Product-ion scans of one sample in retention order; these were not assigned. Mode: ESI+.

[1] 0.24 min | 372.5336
118.9703 [3%]
164.9200 [100%]
166.9130 [9%]
169.9803 [3%]
177.0579 [4%]
180.8877 [8%]
191.0353 [5%]
191.0735 [11%]
219.0750 [4%]
306.8449 [16%]
306.9795 [3%]

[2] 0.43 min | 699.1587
116.9887 [1%]
174.0507 [2%]
196.0322 [22%]
197.0368 [2%]
221.0015 [14%]
350.0818 [3%]
372.0638 [100%]
373.0681 [16%]
374.0694 [3%]

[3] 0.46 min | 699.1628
104.9911 [1%]
116.9916 [1%]
174.0498 [2%]
196.0325 [23%]
197.0360 [2%]
221.0012 [14%]
350.0825 [3%]
372.0636 [100%]
373.0682 [15%]
374.0695 [2%]

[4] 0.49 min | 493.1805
103.0530 [3%]
110.0583 [2%]
120.0788 [100%]
121.0817 [9%]
131.0478 [4%]
141.0165 [1%]
149.0579 [4%]
152.0693 [20%]
153.0719 [2%]
166.0845 [46%]
167.0883 [4%]

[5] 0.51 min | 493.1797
103.0526 [3%]
107.0471 [1%]
120.0789 [100%]
121.0827 [8%]
131.0477 [4%]
149.0583 [5%]
152.0690 [25%]
153.0715 [2%]
166.0850 [46%]
167.0882 [5%]

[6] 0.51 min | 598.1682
140.0147 [52%]
141.0172 [3%]
166.0304 [4%]
182.0253 [100%]
183.0268 [11%]
184.0230 [4%]
208.0412 [54%]
209.0442 [6%]
210.0388 [2%]
225.0678 [22%]
226.0700 [4%]
229.0622 [3%]
254.0464 [20%]
255.0509 [3%]
271.0733 [62%]
272.0764 [9%]
273.0724 [3%]
305.9946 [2%]

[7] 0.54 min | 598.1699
140.0150 [52%]
141.0161 [3%]
166.0325 [5%]
182.0253 [100%]
183.0285 [11%]
184.0211 [4%]
196.0345 [7%]
208.0416 [57%]
209.0467 [9%]
225.0676 [25%]
226.0690 [4%]
229.0671 [3%]
254.0146 [3%]
254.0478 [19%]
271.0738 [64%]
272.0772 [13%]
275.9902 [9%]
305.9961 [4%]

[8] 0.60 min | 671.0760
152.0275 [6%]
184.0004 [4%]
186.0168 [4%]
217.9885 [18%]
218.9906 [1%]
219.9861 [1%]
259.0156 [3%]
305.0176 [6%]
347.0303 [100%]
348.0319 [12%]
349.0276 [7%]

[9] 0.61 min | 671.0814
152.0299 [6%]
184.0024 [4%]
186.0180 [4%]
217.9895 [18%]
218.9900 [1%]
219.9865 [1%]
259.0166 [4%]
260.0030 [1%]
305.0207 [7%]
347.0315 [100%]
348.0345 [11%]
349.0306 [7%]

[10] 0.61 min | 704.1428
152.0301 [6%]
182.0797 [5%]
184.0025 [5%]
186.0173 [3%]
204.0612 [69%]
205.0661 [6%]
217.9896 [19%]
249.9270 [2%]
259.0161 [3%]
267.9392 [6%]
305.0200 [5%]
347.0330 [100%]
348.0344 [17%]
349.0289 [11%]
350.0805 [2%]
380.0937 [65%]
381.0981 [7%]
382.0974 [2%]

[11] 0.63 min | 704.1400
152.0284 [5%]
182.0800 [4%]
183.9995 [3%]
186.0172 [4%]
204.0609 [69%]
205.0645 [5%]
217.9890 [15%]
259.0172 [3%]
267.9377 [4%]
305.0219 [6%]
347.0323 [100%]
348.0334 [14%]
349.0272 [7%]
350.0844 [2%]
380.0934 [52%]
381.0089 [2%]
381.0998 [9%]
382.1006 [2%]

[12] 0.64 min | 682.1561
116.0155 [3%]
146.0262 [5%]
152.0706 [5%]
154.0001 [6%]
162.0218 [100%]
163.0230 [4%]
164.0368 [24%]
177.9987 [4%]
182.0811 [13%]
206.0507 [2%]
237.0373 [18%]
279.0486 [22%]
283.0439 [25%]
285.0378 [2%]
307.0433 [9%]
325.0549 [22%]
326.0553 [4%]
327.0509 [3%]

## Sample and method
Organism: Homo sapiens
Acquired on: maXis
Material: plasma
Study: S aureus infection biomarkers
MassIVE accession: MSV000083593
